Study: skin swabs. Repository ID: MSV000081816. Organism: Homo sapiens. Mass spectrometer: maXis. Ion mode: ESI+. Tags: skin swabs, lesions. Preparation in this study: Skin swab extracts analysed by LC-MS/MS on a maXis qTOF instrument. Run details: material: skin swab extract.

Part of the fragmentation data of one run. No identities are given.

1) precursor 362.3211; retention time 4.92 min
```text
m_z 362.326 ab 100
m_z 212.236 ab 66
m_z 325.208 ab 17
m_z 316.219 ab 16
m_z 213.036 ab 16
m_z 320.212 ab 13
m_z 213.253 ab 12
m_z 254.212 ab 12
m_z 300.208 ab 11
m_z 164.925 ab 9
```

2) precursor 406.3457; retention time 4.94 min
```text
m_z 406.350 ab 100
m_z 212.235 ab 27
m_z 213.239 ab 7
m_z 211.826 ab 2
m_z 257.155 ab 2
m_z 254.250 ab 2
m_z 171.131 ab 2
m_z 404.326 ab 2
m_z 203.136 ab 2
m_z 388.239 ab 2
```

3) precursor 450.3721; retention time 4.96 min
```text
m_z 450.377 ab 100
m_z 212.236 ab 26
m_z 213.240 ab 9
m_z 254.241 ab 3
m_z 177.108 ab 2
m_z 89.057 ab 2
m_z 448.213 ab 2
m_z 123.119 ab 2
m_z 206.054 ab 2
m_z 432.357 ab 2
```

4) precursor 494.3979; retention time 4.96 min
```text
m_z 494.402 ab 100
m_z 212.233 ab 16
m_z 213.241 ab 5
m_z 492.390 ab 4
m_z 410.304 ab 4
m_z 451.279 ab 3
m_z 419.216 ab 3
m_z 362.238 ab 3
m_z 89.057 ab 3
m_z 207.125 ab 3
```

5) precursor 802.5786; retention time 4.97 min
```text
m_z 802.585 ab 100
m_z 476.389 ab 10
m_z 429.118 ab 9
m_z 432.368 ab 9
m_z 564.438 ab 7
m_z 565.441 ab 7
m_z 477.388 ab 7
m_z 608.469 ab 6
m_z 211.104 ab 5
m_z 240.265 ab 4
```

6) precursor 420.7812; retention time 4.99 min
```text
m_z 420.787 ab 100
m_z 89.060 ab 32
m_z 419.227 ab 32
m_z 389.340 ab 30
m_z 409.785 ab 28
m_z 247.160 ab 27
m_z 399.747 ab 27
m_z 378.206 ab 26
m_z 103.075 ab 24
m_z 303.226 ab 24
```

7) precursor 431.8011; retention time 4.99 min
```text
m_z 89.057 ab 100
m_z 147.103 ab 98
m_z 133.089 ab 77
m_z 105.068 ab 74
m_z 217.142 ab 63
m_z 261.129 ab 57
m_z 378.782 ab 57
m_z 228.111 ab 56
m_z 100.075 ab 56
m_z 203.137 ab 54
```

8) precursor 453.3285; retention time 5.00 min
```text
m_z 453.334 ab 100
m_z 407.330 ab 30
m_z 219.171 ab 20
m_z 201.162 ab 17
m_z 187.147 ab 12
m_z 235.166 ab 9
m_z 435.324 ab 9
m_z 215.178 ab 8
m_z 151.109 ab 7
m_z 247.171 ab 6
```

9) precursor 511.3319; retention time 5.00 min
```text
m_z 511.334 ab 100
m_z 509.340 ab 15
m_z 508.843 ab 14
m_z 87.043 ab 9
m_z 89.057 ab 9
m_z 256.226 ab 8
m_z 489.859 ab 8
m_z 183.178 ab 8
m_z 341.204 ab 6
m_z 254.212 ab 6
```

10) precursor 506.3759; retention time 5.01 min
```text
m_z 453.336 ab 100
m_z 407.326 ab 62
m_z 435.326 ab 62
m_z 436.325 ab 56
m_z 454.346 ab 50
m_z 471.344 ab 49
m_z 261.182 ab 44
m_z 201.160 ab 34
m_z 247.165 ab 30
m_z 455.335 ab 30
```

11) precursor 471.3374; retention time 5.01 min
```text
m_z 453.336 ab 100
m_z 201.167 ab 91
m_z 133.081 ab 68
m_z 93.068 ab 66
m_z 219.168 ab 58
m_z 436.326 ab 57
m_z 188.093 ab 56
m_z 247.178 ab 51
m_z 258.216 ab 51
m_z 407.328 ab 50
```

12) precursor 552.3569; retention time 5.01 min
```text
m_z 193.049 ab 100
m_z 385.092 ab 64
m_z 511.338 ab 61
m_z 149.022 ab 33
m_z 512.342 ab 20
m_z 386.092 ab 17
m_z 194.055 ab 14
m_z 533.106 ab 12
m_z 177.109 ab 9
m_z 239.169 ab 7
```

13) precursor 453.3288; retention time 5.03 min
```text
m_z 453.334 ab 100
m_z 201.161 ab 35
m_z 407.336 ab 33
m_z 407.321 ab 29
m_z 189.163 ab 27
m_z 219.172 ab 25
m_z 173.133 ab 22
m_z 213.164 ab 16
m_z 107.090 ab 16
m_z 161.133 ab 16
```

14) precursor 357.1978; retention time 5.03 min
```text
m_z 357.201 ab 100
m_z 321.286 ab 7
m_z 273.026 ab 6
m_z 310.000 ab 6
m_z 181.048 ab 6
m_z 228.115 ab 6
m_z 331.161 ab 5
m_z 121.028 ab 5
m_z 320.011 ab 5
m_z 221.112 ab 5
```

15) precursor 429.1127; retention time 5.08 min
```text
m_z 385.093 ab 100
m_z 193.051 ab 66
m_z 341.062 ab 30
m_z 359.069 ab 22
m_z 404.098 ab 21
m_z 386.101 ab 18
m_z 218.113 ab 16
m_z 341.135 ab 16
m_z 134.078 ab 14
m_z 297.044 ab 14
```

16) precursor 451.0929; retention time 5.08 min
```text
m_z 451.098 ab 100
m_z 435.313 ab 18
m_z 85.064 ab 9
m_z 172.118 ab 9
m_z 159.114 ab 9
m_z 250.135 ab 9
m_z 325.122 ab 8
m_z 133.086 ab 8
m_z 418.302 ab 8
m_z 246.155 ab 8
```

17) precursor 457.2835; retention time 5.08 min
```text
m_z 457.289 ab 100
m_z 229.160 ab 14
m_z 455.743 ab 14
m_z 153.129 ab 13
m_z 258.124 ab 13
m_z 89.063 ab 13
m_z 210.108 ab 13
m_z 381.268 ab 12
m_z 101.056 ab 11
m_z 279.154 ab 10
```

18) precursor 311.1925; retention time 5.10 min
```text
m_z 143.008 ab 100
m_z 98.985 ab 46
m_z 311.189 ab 27
m_z 141.148 ab 15
m_z 147.118 ab 14
m_z 163.151 ab 12
m_z 137.125 ab 11
m_z 124.995 ab 11
m_z 175.002 ab 10
m_z 216.160 ab 10
```

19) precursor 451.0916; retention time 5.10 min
```text
m_z 133.085 ab 100
m_z 435.307 ab 88
m_z 147.093 ab 78
m_z 449.259 ab 75
m_z 448.342 ab 61
m_z 221.155 ab 55
m_z 397.265 ab 54
m_z 207.028 ab 53
m_z 213.213 ab 52
m_z 312.269 ab 51
```

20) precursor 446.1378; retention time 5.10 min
```text
m_z 429.117 ab 100
m_z 243.176 ab 19
m_z 385.106 ab 18
m_z 133.100 ab 17
m_z 315.216 ab 15
m_z 148.114 ab 15
m_z 416.921 ab 15
m_z 223.086 ab 13
m_z 256.015 ab 12
m_z 384.133 ab 12
```

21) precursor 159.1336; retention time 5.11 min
```text
m_z 159.134 ab 100
m_z 89.057 ab 34
m_z 117.098 ab 12
m_z 141.128 ab 12
m_z 101.055 ab 11
m_z 107.005 ab 8
m_z 131.103 ab 2
```

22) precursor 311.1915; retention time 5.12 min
```text
m_z 143.008 ab 100
m_z 98.983 ab 61
m_z 311.193 ab 12
m_z 85.097 ab 11
m_z 208.208 ab 6
m_z 151.078 ab 6
m_z 159.081 ab 5
m_z 271.039 ab 5
m_z 207.048 ab 5
m_z 147.115 ab 5
```

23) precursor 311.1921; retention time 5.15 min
```text
m_z 143.010 ab 100
m_z 98.981 ab 65
m_z 202.084 ab 11
m_z 191.106 ab 11
m_z 309.241 ab 11
m_z 295.105 ab 10
m_z 137.096 ab 9
m_z 293.212 ab 9
m_z 143.862 ab 5
```

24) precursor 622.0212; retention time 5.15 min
```text
m_z 622.030 ab 100
m_z 133.085 ab 20
m_z 177.112 ab 17
m_z 89.056 ab 17
m_z 237.072 ab 14
m_z 110.036 ab 12
m_z 267.937 ab 12
m_z 243.150 ab 12
m_z 206.056 ab 12
m_z 155.098 ab 9
```

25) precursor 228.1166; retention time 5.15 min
```text
m_z 171.131 ab 100
m_z 183.101 ab 93
m_z 171.076 ab 79
```

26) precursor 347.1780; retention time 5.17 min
```text
m_z 219.100 ab 100
m_z 345.198 ab 73
m_z 231.101 ab 33
m_z 177.055 ab 32
m_z 101.066 ab 31
m_z 285.156 ab 30
m_z 199.179 ab 28
m_z 221.118 ab 26
m_z 188.026 ab 24
m_z 185.087 ab 24
```

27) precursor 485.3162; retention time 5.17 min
```text
m_z 455.306 ab 100
m_z 133.083 ab 98
m_z 103.071 ab 87
m_z 290.112 ab 79
m_z 161.127 ab 78
m_z 193.007 ab 77
m_z 235.127 ab 75
m_z 243.205 ab 68
m_z 393.170 ab 67
m_z 421.106 ab 64
```

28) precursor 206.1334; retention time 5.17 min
```text
m_z 188.133 ab 100
m_z 170.117 ab 88
m_z 171.093 ab 69
m_z 193.965 ab 53
m_z 145.928 ab 42
```

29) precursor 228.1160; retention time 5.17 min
```text
m_z 228.115 ab 100
m_z 215.123 ab 29
m_z 200.968 ab 23
m_z 186.951 ab 20
```

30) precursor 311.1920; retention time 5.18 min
```text
m_z 143.007 ab 100
m_z 98.979 ab 51
m_z 295.186 ab 38
m_z 309.200 ab 29
m_z 228.273 ab 27
m_z 274.086 ab 26
m_z 309.130 ab 26
m_z 167.086 ab 24
m_z 261.078 ab 24
m_z 127.058 ab 23
```

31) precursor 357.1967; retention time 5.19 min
```text
m_z 339.191 ab 100
m_z 340.194 ab 57
m_z 317.212 ab 32
m_z 246.230 ab 28
m_z 320.225 ab 25
m_z 253.187 ab 22
m_z 189.149 ab 20
m_z 340.223 ab 18
m_z 355.244 ab 16
m_z 313.179 ab 16
```

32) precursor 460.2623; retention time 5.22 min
```text
m_z 119.083 ab 100
m_z 415.209 ab 84
m_z 460.267 ab 64
m_z 281.140 ab 27
m_z 416.210 ab 18
m_z 135.081 ab 15
m_z 129.052 ab 11
m_z 120.087 ab 9
m_z 147.063 ab 7
m_z 133.069 ab 5
```

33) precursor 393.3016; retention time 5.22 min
```text
m_z 393.306 ab 100
m_z 268.265 ab 17
m_z 290.243 ab 17
m_z 147.065 ab 14
m_z 133.086 ab 12
m_z 370.714 ab 11
m_z 300.982 ab 10
m_z 362.154 ab 10
m_z 289.184 ab 10
m_z 329.170 ab 10
```

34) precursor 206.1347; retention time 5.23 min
```text
m_z 206.138 ab 100
m_z 188.121 ab 13
m_z 170.115 ab 10
m_z 138.119 ab 9
m_z 102.052 ab 8
m_z 140.098 ab 6
m_z 163.102 ab 5
m_z 186.161 ab 5
```

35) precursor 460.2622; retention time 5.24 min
```text
m_z 119.084 ab 100
m_z 415.210 ab 83
m_z 281.137 ab 21
m_z 135.076 ab 20
m_z 416.210 ab 20
m_z 120.088 ab 10
m_z 129.052 ab 9
m_z 187.147 ab 9
m_z 117.063 ab 8
m_z 295.114 ab 8
```

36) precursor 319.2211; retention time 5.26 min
```text
m_z 319.223 ab 100
m_z 273.223 ab 17
m_z 149.093 ab 11
m_z 255.211 ab 8
m_z 111.120 ab 6
m_z 149.130 ab 4
m_z 163.111 ab 4
m_z 107.083 ab 3
m_z 303.221 ab 3
m_z 254.106 ab 3
```

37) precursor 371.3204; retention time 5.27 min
```text
m_z 268.262 ab 100
m_z 167.103 ab 18
m_z 371.324 ab 17
m_z 269.269 ab 15
m_z 307.226 ab 9
m_z 353.241 ab 7
m_z 136.920 ab 5
m_z 265.162 ab 5
m_z 337.166 ab 5
m_z 335.260 ab 4
```

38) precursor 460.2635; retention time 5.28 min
```text
m_z 460.263 ab 100
m_z 362.323 ab 94
m_z 149.020 ab 72
m_z 101.059 ab 67
m_z 180.131 ab 67
m_z 87.079 ab 65
m_z 210.116 ab 64
m_z 412.254 ab 63
m_z 89.057 ab 54
m_z 148.099 ab 49
```

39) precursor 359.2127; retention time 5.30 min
```text
m_z 359.217 ab 100
m_z 357.202 ab 64
m_z 89.057 ab 5
m_z 133.082 ab 4
m_z 339.190 ab 3
m_z 317.204 ab 3
m_z 341.213 ab 3
m_z 301.213 ab 3
m_z 203.158 ab 2
m_z 297.241 ab 2
```

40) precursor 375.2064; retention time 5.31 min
```text
m_z 375.212 ab 100
m_z 270.240 ab 100
m_z 358.299 ab 18
m_z 373.195 ab 14
m_z 357.212 ab 13
m_z 301.195 ab 12
m_z 357.254 ab 12
m_z 118.079 ab 12
m_z 266.146 ab 11
m_z 104.079 ab 11
```

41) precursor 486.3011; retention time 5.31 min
```text
m_z 406.356 ab 100
m_z 407.352 ab 37
m_z 89.060 ab 32
m_z 433.260 ab 30
m_z 103.034 ab 30
m_z 316.132 ab 29
m_z 395.301 ab 27
m_z 347.116 ab 24
m_z 159.115 ab 24
m_z 373.751 ab 24
```

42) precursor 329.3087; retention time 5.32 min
```text
m_z 268.262 ab 100
m_z 329.314 ab 76
m_z 269.262 ab 14
m_z 285.178 ab 11
m_z 128.104 ab 10
m_z 207.100 ab 8
m_z 211.199 ab 8
m_z 173.126 ab 7
m_z 313.169 ab 7
m_z 271.157 ab 6
```

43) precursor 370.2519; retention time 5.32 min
```text
m_z 268.261 ab 100
m_z 167.105 ab 49
m_z 307.222 ab 43
m_z 147.116 ab 43
m_z 292.186 ab 31
m_z 275.955 ab 29
m_z 266.214 ab 25
m_z 268.226 ab 25
m_z 269.262 ab 21
m_z 149.091 ab 21
```

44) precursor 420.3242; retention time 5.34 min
```text
m_z 270.240 ab 100
m_z 402.322 ab 33
m_z 314.274 ab 31
m_z 358.298 ab 26
m_z 209.100 ab 23
m_z 267.205 ab 17
m_z 178.048 ab 16
m_z 226.219 ab 15
m_z 249.104 ab 15
m_z 103.072 ab 15
```

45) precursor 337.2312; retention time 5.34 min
```text
m_z 273.221 ab 100
m_z 317.209 ab 41
m_z 167.103 ab 30
m_z 291.230 ab 28
m_z 319.228 ab 27
m_z 302.219 ab 25
m_z 292.234 ab 24
m_z 181.118 ab 22
m_z 301.216 ab 22
m_z 225.141 ab 21
```

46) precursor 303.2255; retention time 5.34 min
```text
m_z 303.229 ab 100
m_z 301.213 ab 84
m_z 165.125 ab 38
m_z 257.229 ab 37
m_z 131.083 ab 36
m_z 285.220 ab 35
m_z 217.126 ab 30
m_z 143.078 ab 30
m_z 120.062 ab 29
m_z 171.014 ab 24
```

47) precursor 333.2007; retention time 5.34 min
```text
m_z 287.201 ab 100
m_z 333.203 ab 67
m_z 226.212 ab 60
m_z 288.200 ab 32
m_z 189.123 ab 30
m_z 315.192 ab 29
m_z 243.171 ab 25
m_z 269.192 ab 17
m_z 317.208 ab 16
m_z 241.194 ab 16
```

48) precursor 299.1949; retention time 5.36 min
```text
m_z 299.198 ab 100
m_z 253.193 ab 84
m_z 211.148 ab 52
m_z 155.085 ab 13
m_z 159.114 ab 13
m_z 223.144 ab 12
m_z 224.162 ab 10
m_z 255.209 ab 10
m_z 118.072 ab 9
m_z 186.129 ab 8
```

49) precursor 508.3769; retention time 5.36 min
```text
m_z 358.295 ab 100
m_z 314.266 ab 96
m_z 402.320 ab 63
m_z 446.349 ab 35
m_z 359.301 ab 31
m_z 490.372 ab 24
m_z 315.271 ab 24
m_z 270.245 ab 21
m_z 403.323 ab 15
m_z 271.244 ab 13
```

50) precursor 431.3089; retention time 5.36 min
```text
m_z 413.307 ab 100
m_z 414.306 ab 31
m_z 431.315 ab 28
m_z 121.102 ab 18
m_z 395.292 ab 18
m_z 175.147 ab 16
m_z 161.130 ab 13
m_z 173.129 ab 13
m_z 147.116 ab 12
m_z 367.261 ab 10
```

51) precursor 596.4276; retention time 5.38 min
```text
m_z 402.318 ab 100
m_z 446.348 ab 83
m_z 358.293 ab 75
m_z 490.372 ab 38
m_z 403.321 ab 26
m_z 314.268 ab 25
m_z 447.347 ab 25
m_z 552.406 ab 16
m_z 491.377 ab 14
m_z 89.057 ab 12
```

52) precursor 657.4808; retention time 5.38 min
```text
m_z 640.460 ab 100
m_z 402.321 ab 62
m_z 446.346 ab 55
m_z 490.369 ab 49
m_z 358.290 ab 42
m_z 534.400 ab 40
m_z 641.470 ab 35
m_z 314.267 ab 23
m_z 403.323 ab 23
m_z 359.296 ab 23
```

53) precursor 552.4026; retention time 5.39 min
```text
m_z 402.317 ab 100
m_z 446.342 ab 88
m_z 314.265 ab 78
m_z 359.296 ab 52
m_z 358.294 ab 51
m_z 370.241 ab 43
m_z 260.823 ab 30
m_z 226.211 ab 25
m_z 186.089 ab 24
m_z 270.245 ab 22
```

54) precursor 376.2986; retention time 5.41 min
```text
m_z 226.214 ab 100
m_z 227.216 ab 8
m_z 194.134 ab 5
m_z 307.226 ab 3
m_z 352.235 ab 3
m_z 261.141 ab 3
m_z 215.182 ab 3
m_z 367.195 ab 3
m_z 299.936 ab 3
m_z 374.252 ab 2
```

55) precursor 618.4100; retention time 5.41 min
```text
m_z 618.418 ab 100
m_z 228.117 ab 10
m_z 397.240 ab 9
m_z 101.059 ab 9
m_z 261.126 ab 8
m_z 614.311 ab 6
m_z 257.242 ab 5
m_z 117.088 ab 5
m_z 599.339 ab 5
m_z 175.032 ab 5
```

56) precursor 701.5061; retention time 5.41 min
```text
m_z 684.492 ab 100
m_z 446.347 ab 61
m_z 685.493 ab 46
m_z 402.323 ab 33
m_z 490.377 ab 33
m_z 358.294 ab 30
m_z 491.370 ab 24
m_z 436.421 ab 23
m_z 686.504 ab 21
m_z 237.078 ab 19
```

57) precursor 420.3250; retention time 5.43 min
```text
m_z 226.211 ab 100
m_z 420.327 ab 51
m_z 227.217 ab 16
m_z 131.080 ab 5
m_z 238.155 ab 5
m_z 89.057 ab 5
m_z 344.738 ab 4
m_z 214.140 ab 4
m_z 97.099 ab 4
m_z 311.115 ab 4
```

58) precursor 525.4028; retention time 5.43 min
```text
m_z 226.213 ab 100
m_z 508.386 ab 85
m_z 509.383 ab 14
m_z 510.387 ab 10
m_z 89.061 ab 8
m_z 506.742 ab 7
m_z 116.081 ab 6
m_z 181.196 ab 6
m_z 511.380 ab 6
m_z 227.217 ab 5
```

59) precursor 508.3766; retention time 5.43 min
```text
m_z 226.214 ab 100
m_z 508.383 ab 53
m_z 464.359 ab 23
m_z 227.220 ab 21
m_z 209.126 ab 9
m_z 124.085 ab 8
m_z 453.222 ab 7
m_z 227.184 ab 7
m_z 281.688 ab 6
m_z 299.261 ab 6
```

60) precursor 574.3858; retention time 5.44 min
```text
m_z 574.388 ab 100
m_z 89.058 ab 11
m_z 571.843 ab 9
m_z 350.699 ab 7
m_z 120.956 ab 6
m_z 572.378 ab 6
m_z 428.333 ab 6
m_z 289.169 ab 5
m_z 572.792 ab 5
m_z 457.078 ab 5
```

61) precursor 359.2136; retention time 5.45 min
```text
m_z 341.209 ab 100
m_z 239.193 ab 46
m_z 301.213 ab 42
m_z 255.208 ab 21
m_z 300.286 ab 15
m_z 296.202 ab 14
m_z 155.084 ab 14
m_z 244.141 ab 13
m_z 101.054 ab 13
m_z 343.177 ab 12
```

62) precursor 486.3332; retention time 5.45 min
```text
m_z 318.185 ab 100
m_z 254.259 ab 99
m_z 274.228 ab 83
m_z 205.129 ab 74
m_z 470.334 ab 68
m_z 138.917 ab 67
m_z 95.114 ab 65
m_z 163.136 ab 65
m_z 241.150 ab 65
m_z 307.128 ab 63
```

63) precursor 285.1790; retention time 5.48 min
```text
m_z 85.064 ab 100
m_z 267.177 ab 52
m_z 285.183 ab 40
m_z 190.093 ab 22
m_z 267.276 ab 17
m_z 165.070 ab 16
m_z 193.119 ab 15
m_z 266.223 ab 14
m_z 268.176 ab 14
m_z 179.081 ab 13
```

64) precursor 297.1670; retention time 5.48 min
```text
m_z 85.099 ab 100
m_z 168.106 ab 39
m_z 179.090 ab 35
m_z 99.090 ab 35
m_z 209.089 ab 32
m_z 253.194 ab 31
m_z 143.001 ab 30
m_z 243.172 ab 29
m_z 295.165 ab 28
m_z 281.202 ab 22
```

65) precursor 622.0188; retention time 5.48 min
```text
m_z 227.926 ab 100
m_z 239.199 ab 98
m_z 357.199 ab 80
m_z 431.885 ab 72
m_z 341.138 ab 71
m_z 290.916 ab 61
m_z 475.996 ab 59
m_z 322.265 ab 59
m_z 415.985 ab 58
m_z 617.857 ab 57
```

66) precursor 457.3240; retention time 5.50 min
```text
m_z 457.327 ab 100
m_z 411.321 ab 55
m_z 201.160 ab 41
m_z 455.354 ab 38
m_z 297.198 ab 34
m_z 394.321 ab 34
m_z 351.711 ab 32
m_z 425.182 ab 32
m_z 441.308 ab 32
m_z 107.068 ab 30
```

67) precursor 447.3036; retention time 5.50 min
```text
m_z 429.296 ab 100
m_z 411.287 ab 53
m_z 393.287 ab 41
m_z 173.131 ab 32
m_z 175.110 ab 29
m_z 429.352 ab 26
m_z 430.304 ab 24
m_z 177.123 ab 21
m_z 240.233 ab 21
m_z 394.279 ab 17
```

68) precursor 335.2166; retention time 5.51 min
```text
m_z 335.220 ab 100
m_z 289.216 ab 75
m_z 210.128 ab 39
m_z 319.185 ab 38
m_z 319.234 ab 35
m_z 167.106 ab 33
m_z 304.158 ab 32
m_z 269.191 ab 32
m_z 275.148 ab 31
m_z 273.217 ab 31
```

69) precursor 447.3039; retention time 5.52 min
```text
m_z 429.302 ab 100
m_z 411.291 ab 74
m_z 447.302 ab 64
m_z 207.138 ab 51
m_z 225.165 ab 48
m_z 239.142 ab 44
m_z 412.288 ab 43
m_z 427.285 ab 39
m_z 377.155 ab 36
m_z 181.120 ab 36
```

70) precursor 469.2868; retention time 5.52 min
```text
m_z 469.283 ab 100
m_z 413.197 ab 65
m_z 159.111 ab 55
m_z 145.102 ab 54
m_z 333.203 ab 44
m_z 133.085 ab 37
m_z 421.109 ab 37
m_z 131.064 ab 37
m_z 307.668 ab 36
m_z 365.131 ab 35
```

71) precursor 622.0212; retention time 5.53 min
```text
m_z 622.028 ab 100
m_z 279.081 ab 16
m_z 331.963 ab 16
m_z 618.412 ab 14
m_z 476.000 ab 13
m_z 550.879 ab 13
m_z 619.447 ab 13
m_z 149.091 ab 12
m_z 124.078 ab 12
m_z 207.986 ab 11
```

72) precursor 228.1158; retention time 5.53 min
```text
m_z 228.119 ab 100
m_z 112.048 ab 33
m_z 168.058 ab 24
m_z 204.972 ab 19
m_z 125.146 ab 17
m_z 143.083 ab 17
m_z 149.050 ab 17
```

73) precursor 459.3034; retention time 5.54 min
```text
m_z 441.299 ab 100
m_z 395.293 ab 36
m_z 187.146 ab 25
m_z 442.302 ab 25
m_z 377.282 ab 8
m_z 398.305 ab 8
m_z 188.148 ab 8
m_z 201.164 ab 8
m_z 285.185 ab 7
m_z 397.304 ab 6
```

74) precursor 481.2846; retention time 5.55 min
```text
m_z 228.115 ab 100
m_z 436.228 ab 87
m_z 101.096 ab 86
m_z 87.063 ab 85
m_z 263.188 ab 84
m_z 419.353 ab 81
m_z 344.159 ab 78
m_z 166.092 ab 75
m_z 273.130 ab 73
m_z 121.087 ab 71
```

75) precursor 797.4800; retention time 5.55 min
```text
m_z 339.187 ab 100
m_z 481.289 ab 49
m_z 321.180 ab 24
m_z 353.127 ab 14
m_z 380.222 ab 13
m_z 482.293 ab 12
m_z 522.314 ab 11
m_z 777.144 ab 8
m_z 335.217 ab 8
m_z 340.200 ab 8
```

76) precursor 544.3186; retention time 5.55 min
```text
m_z 228.117 ab 100
m_z 339.189 ab 25
m_z 87.041 ab 17
m_z 229.124 ab 16
m_z 133.087 ab 16
m_z 303.182 ab 13
m_z 329.169 ab 11
m_z 115.107 ab 11
m_z 504.300 ab 11
m_z 472.271 ab 10
```

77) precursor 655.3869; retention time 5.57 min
```text
m_z 339.189 ab 100
m_z 321.179 ab 33
m_z 340.195 ab 14
m_z 380.222 ab 13
m_z 655.393 ab 7
m_z 322.185 ab 7
m_z 341.205 ab 5
m_z 133.084 ab 4
m_z 640.455 ab 3
m_z 141.091 ab 3
```

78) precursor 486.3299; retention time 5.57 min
```text
m_z 486.337 ab 100
m_z 441.341 ab 12
m_z 484.383 ab 11
m_z 467.372 ab 10
m_z 468.359 ab 10
m_z 393.318 ab 9
m_z 177.111 ab 8
m_z 228.119 ab 8
m_z 432.764 ab 7
m_z 257.186 ab 6
```

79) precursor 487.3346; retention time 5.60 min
```text
m_z 487.341 ab 100
m_z 453.345 ab 16
m_z 441.341 ab 15
m_z 323.224 ab 10
m_z 265.143 ab 9
m_z 107.081 ab 9
m_z 468.327 ab 8
m_z 406.101 ab 8
m_z 175.098 ab 8
m_z 317.276 ab 8
```

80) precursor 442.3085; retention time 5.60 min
```text
m_z 424.335 ab 100
m_z 305.156 ab 93
m_z 261.138 ab 53
m_z 423.333 ab 52
m_z 420.776 ab 50
m_z 274.172 ab 48
m_z 334.268 ab 45
m_z 323.214 ab 42
m_z 218.132 ab 40
m_z 171.171 ab 38
```

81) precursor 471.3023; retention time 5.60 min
```text
m_z 471.305 ab 100
m_z 453.304 ab 31
m_z 327.202 ab 25
m_z 463.798 ab 20
m_z 311.731 ab 18
m_z 358.289 ab 14
m_z 178.035 ab 14
m_z 283.186 ab 14
m_z 454.201 ab 14
m_z 101.057 ab 14
```

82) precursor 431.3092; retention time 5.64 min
```text
m_z 107.083 ab 100
m_z 414.307 ab 98
m_z 345.176 ab 93
m_z 189.160 ab 88
m_z 413.304 ab 84
m_z 220.165 ab 76
m_z 303.196 ab 76
m_z 402.326 ab 75
m_z 173.099 ab 73
m_z 181.117 ab 73
```

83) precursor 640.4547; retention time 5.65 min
```text
m_z 402.324 ab 100
m_z 446.347 ab 92
m_z 358.290 ab 72
m_z 133.084 ab 67
m_z 314.265 ab 65
m_z 472.287 ab 47
m_z 637.446 ab 46
m_z 332.218 ab 44
m_z 271.025 ab 43
m_z 111.057 ab 42
```

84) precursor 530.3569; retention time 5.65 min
```text
m_z 530.362 ab 100
m_z 103.079 ab 7
m_z 522.343 ab 6
m_z 362.223 ab 6
m_z 528.398 ab 5
m_z 369.210 ab 5
m_z 177.105 ab 5
m_z 517.294 ab 5
m_z 345.180 ab 4
m_z 179.116 ab 4
```

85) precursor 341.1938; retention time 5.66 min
```text
m_z 107.069 ab 100
m_z 261.241 ab 27
m_z 108.072 ab 8
m_z 187.024 ab 6
m_z 296.679 ab 4
m_z 228.052 ab 4
m_z 182.064 ab 4
m_z 99.114 ab 4
m_z 276.207 ab 3
m_z 298.134 ab 3
```

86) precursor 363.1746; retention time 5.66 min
```text
m_z 283.222 ab 100
m_z 314.267 ab 26
m_z 317.213 ab 16
m_z 220.099 ab 14
m_z 284.225 ab 14
m_z 193.121 ab 11
m_z 287.205 ab 11
m_z 345.268 ab 8
m_z 309.243 ab 8
m_z 171.110 ab 8
```

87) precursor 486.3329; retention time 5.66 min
```text
m_z 486.338 ab 100
m_z 177.110 ab 8
m_z 283.176 ab 6
m_z 139.071 ab 5
m_z 129.087 ab 5
m_z 221.148 ab 5
m_z 265.176 ab 5
m_z 484.379 ab 5
m_z 215.203 ab 4
m_z 247.171 ab 4
```

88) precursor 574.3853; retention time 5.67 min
```text
m_z 574.390 ab 100
m_z 261.131 ab 6
m_z 461.265 ab 5
m_z 472.355 ab 4
m_z 572.440 ab 4
m_z 291.236 ab 4
m_z 115.078 ab 3
m_z 337.254 ab 3
m_z 175.115 ab 3
m_z 393.198 ab 3
```

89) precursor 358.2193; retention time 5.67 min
```text
m_z 315.192 ab 100
m_z 187.112 ab 86
m_z 261.239 ab 64
m_z 107.071 ab 64
m_z 316.201 ab 40
m_z 319.229 ab 29
m_z 356.212 ab 28
m_z 335.347 ab 27
m_z 333.304 ab 24
m_z 275.199 ab 24
```

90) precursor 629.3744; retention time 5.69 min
```text
m_z 315.192 ab 100
m_z 316.196 ab 20
m_z 187.109 ab 17
m_z 319.224 ab 6
m_z 317.201 ab 3
m_z 188.113 ab 2
m_z 269.186 ab 2
m_z 213.124 ab 1
m_z 199.108 ab 1
m_z 227.141 ab 1
```

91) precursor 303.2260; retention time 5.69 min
```text
m_z 303.228 ab 100
m_z 257.221 ab 45
m_z 193.120 ab 44
m_z 285.222 ab 41
m_z 159.115 ab 36
m_z 194.122 ab 33
m_z 258.224 ab 30
m_z 179.106 ab 30
m_z 149.129 ab 29
m_z 173.124 ab 29
```

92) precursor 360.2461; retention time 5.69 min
```text
m_z 256.226 ab 100
m_z 255.241 ab 52
m_z 212.237 ab 30
m_z 315.194 ab 29
m_z 318.297 ab 17
m_z 259.059 ab 13
m_z 281.187 ab 12
m_z 311.082 ab 11
m_z 235.089 ab 9
m_z 269.184 ab 9
```

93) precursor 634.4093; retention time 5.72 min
```text
m_z 319.227 ab 100
m_z 631.347 ab 51
m_z 632.354 ab 39
m_z 315.191 ab 27
m_z 187.109 ab 26
m_z 325.735 ab 25
m_z 632.424 ab 20
m_z 317.188 ab 18
m_z 581.310 ab 18
m_z 219.130 ab 17
```

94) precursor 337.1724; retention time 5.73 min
```text
m_z 335.216 ab 100
m_z 271.209 ab 57
m_z 289.214 ab 56
m_z 290.224 ab 46
m_z 319.236 ab 44
m_z 274.173 ab 43
m_z 121.098 ab 40
m_z 193.162 ab 37
m_z 319.219 ab 35
m_z 95.083 ab 35
```

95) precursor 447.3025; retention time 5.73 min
```text
m_z 406.355 ab 100
m_z 429.298 ab 78
m_z 445.316 ab 72
m_z 411.301 ab 55
m_z 255.246 ab 54
m_z 159.115 ab 37
m_z 212.238 ab 30
m_z 284.173 ab 30
m_z 103.072 ab 29
m_z 139.071 ab 29
```

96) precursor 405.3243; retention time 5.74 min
```text
m_z 362.322 ab 100
m_z 255.243 ab 85
m_z 212.233 ab 66
m_z 363.326 ab 39
m_z 256.246 ab 34
m_z 327.249 ab 28
m_z 388.306 ab 21
m_z 133.082 ab 14
m_z 389.275 ab 13
m_z 360.713 ab 13
```

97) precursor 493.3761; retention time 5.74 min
```text
m_z 255.240 ab 100
m_z 450.381 ab 79
m_z 256.245 ab 25
m_z 212.234 ab 22
m_z 89.055 ab 13
m_z 240.233 ab 12
m_z 449.359 ab 12
m_z 416.245 ab 12
m_z 436.197 ab 12
m_z 437.289 ab 10
```

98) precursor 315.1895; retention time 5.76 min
```text
m_z 271.204 ab 100
m_z 253.193 ab 58
m_z 299.200 ab 53
m_z 187.107 ab 37
m_z 315.187 ab 35
m_z 171.118 ab 31
m_z 269.186 ab 25
m_z 270.193 ab 25
m_z 213.162 ab 23
m_z 149.101 ab 20
```

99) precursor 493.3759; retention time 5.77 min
```text
m_z 450.382 ab 100
m_z 255.242 ab 98
m_z 198.054 ab 65
m_z 491.373 ab 64
m_z 460.298 ab 63
m_z 437.263 ab 61
m_z 456.265 ab 59
m_z 475.312 ab 57
m_z 87.042 ab 56
m_z 439.136 ab 55
```

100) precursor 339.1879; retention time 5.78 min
```text
m_z 339.192 ab 100
m_z 174.121 ab 7
m_z 212.243 ab 7
m_z 177.162 ab 7
m_z 83.020 ab 7
m_z 129.090 ab 7
m_z 242.018 ab 7
m_z 274.218 ab 7
m_z 295.194 ab 6
m_z 321.227 ab 6
```

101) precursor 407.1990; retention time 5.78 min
```text
m_z 327.253 ab 100
m_z 328.248 ab 19
m_z 173.081 ab 6
m_z 284.227 ab 6
m_z 133.081 ab 6
m_z 107.960 ab 5
m_z 182.090 ab 5
m_z 150.094 ab 5
m_z 205.097 ab 5
m_z 342.285 ab 4
```

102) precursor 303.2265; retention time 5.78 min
```text
m_z 303.229 ab 100
m_z 193.123 ab 84
m_z 151.094 ab 63
m_z 159.114 ab 51
m_z 287.197 ab 45
m_z 248.988 ab 39
m_z 257.225 ab 39
m_z 301.210 ab 32
m_z 176.074 ab 30
m_z 234.152 ab 29
```

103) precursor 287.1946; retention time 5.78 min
```text
m_z 269.188 ab 100
m_z 287.197 ab 97
m_z 213.127 ab 95
m_z 228.120 ab 57
m_z 270.191 ab 54
m_z 227.141 ab 44
m_z 139.118 ab 28
m_z 171.080 ab 23
m_z 252.200 ab 18
m_z 201.160 ab 17
```

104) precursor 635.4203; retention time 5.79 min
```text
m_z 319.226 ab 100
m_z 317.213 ab 95
m_z 177.109 ab 61
m_z 133.081 ab 51
m_z 273.218 ab 49
m_z 429.195 ab 46
m_z 234.160 ab 44
m_z 445.480 ab 43
m_z 565.387 ab 42
m_z 203.115 ab 42
```

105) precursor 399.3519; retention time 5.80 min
```text
m_z 296.292 ab 100
m_z 399.356 ab 30
m_z 297.295 ab 16
m_z 305.265 ab 1
m_z 341.204 ab 1
```

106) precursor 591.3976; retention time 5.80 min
```text
m_z 591.406 ab 100
m_z 101.059 ab 15
m_z 191.126 ab 11
m_z 320.249 ab 11
m_z 177.111 ab 10
m_z 417.750 ab 10
m_z 227.130 ab 9
m_z 541.334 ab 8
m_z 310.846 ab 8
m_z 387.178 ab 8
```

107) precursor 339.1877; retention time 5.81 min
```text
m_z 323.193 ab 100
m_z 337.166 ab 84
m_z 295.206 ab 76
m_z 256.214 ab 64
m_z 296.196 ab 58
m_z 291.205 ab 55
m_z 301.213 ab 54
m_z 285.221 ab 52
m_z 302.215 ab 52
m_z 205.150 ab 52
```

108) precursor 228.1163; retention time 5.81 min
```text
m_z 228.120 ab 100
m_z 145.987 ab 24
m_z 199.006 ab 17
m_z 119.082 ab 16
m_z 80.948 ab 15
m_z 186.957 ab 13
m_z 103.073 ab 13
m_z 110.053 ab 3
```

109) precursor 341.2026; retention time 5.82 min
```text
m_z 341.207 ab 100
m_z 323.200 ab 4
m_z 156.083 ab 4
m_z 199.121 ab 3
m_z 339.198 ab 3
m_z 113.061 ab 3
m_z 213.040 ab 3
m_z 321.210 ab 2
m_z 98.982 ab 2
m_z 323.255 ab 2
```

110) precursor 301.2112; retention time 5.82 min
```text
m_z 301.216 ab 100
m_z 255.209 ab 33
m_z 147.118 ab 21
m_z 265.217 ab 14
m_z 165.132 ab 12
m_z 149.131 ab 11
m_z 167.104 ab 9
m_z 187.109 ab 9
m_z 191.088 ab 9
m_z 109.101 ab 9
```

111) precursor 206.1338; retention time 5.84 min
```text
m_z 206.136 ab 100
m_z 188.127 ab 13
m_z 76.073 ab 10
m_z 170.118 ab 9
m_z 147.110 ab 8
m_z 189.133 ab 8
```

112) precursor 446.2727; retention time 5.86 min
```text
m_z 366.318 ab 100
m_z 349.291 ab 97
m_z 177.107 ab 83
m_z 350.288 ab 39
m_z 173.093 ab 33
m_z 426.129 ab 32
m_z 407.258 ab 32
m_z 362.226 ab 30
m_z 233.202 ab 29
m_z 279.174 ab 27
```

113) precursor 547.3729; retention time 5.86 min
```text
m_z 547.379 ab 100
m_z 228.119 ab 12
m_z 133.084 ab 11
m_z 544.964 ab 5
m_z 459.273 ab 5
m_z 178.117 ab 5
m_z 277.197 ab 5
m_z 277.092 ab 5
m_z 162.104 ab 5
m_z 249.183 ab 5
```

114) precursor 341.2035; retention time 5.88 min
```text
m_z 323.190 ab 100
m_z 323.163 ab 65
m_z 318.184 ab 64
m_z 323.231 ab 58
m_z 98.983 ab 50
m_z 303.199 ab 47
m_z 212.243 ab 40
m_z 271.098 ab 40
m_z 324.201 ab 40
m_z 205.063 ab 35
```

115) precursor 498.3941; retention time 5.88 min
```text
m_z 416.303 ab 100
m_z 415.301 ab 87
m_z 498.394 ab 85
m_z 481.374 ab 65
m_z 409.307 ab 61
m_z 187.149 ab 35
m_z 371.282 ab 35
m_z 482.372 ab 24
m_z 428.325 ab 22
m_z 455.162 ab 20
```

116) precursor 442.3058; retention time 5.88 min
```text
m_z 442.312 ab 100
m_z 177.111 ab 18
m_z 135.077 ab 10
m_z 354.163 ab 9
m_z 151.079 ab 8
m_z 157.083 ab 8
m_z 229.130 ab 8
m_z 272.091 ab 7
m_z 440.753 ab 7
m_z 239.176 ab 7
```

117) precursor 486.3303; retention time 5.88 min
```text
m_z 486.336 ab 100
m_z 484.334 ab 12
m_z 185.090 ab 8
m_z 242.124 ab 8
m_z 386.151 ab 7
m_z 451.251 ab 6
m_z 149.085 ab 6
m_z 471.321 ab 6
m_z 287.149 ab 6
m_z 91.055 ab 6
```

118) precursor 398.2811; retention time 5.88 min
```text
m_z 398.285 ab 100
m_z 296.296 ab 36
m_z 285.146 ab 17
m_z 171.030 ab 16
m_z 355.151 ab 15
m_z 271.228 ab 13
m_z 322.714 ab 12
m_z 379.305 ab 11
m_z 341.206 ab 11
m_z 339.164 ab 10
```
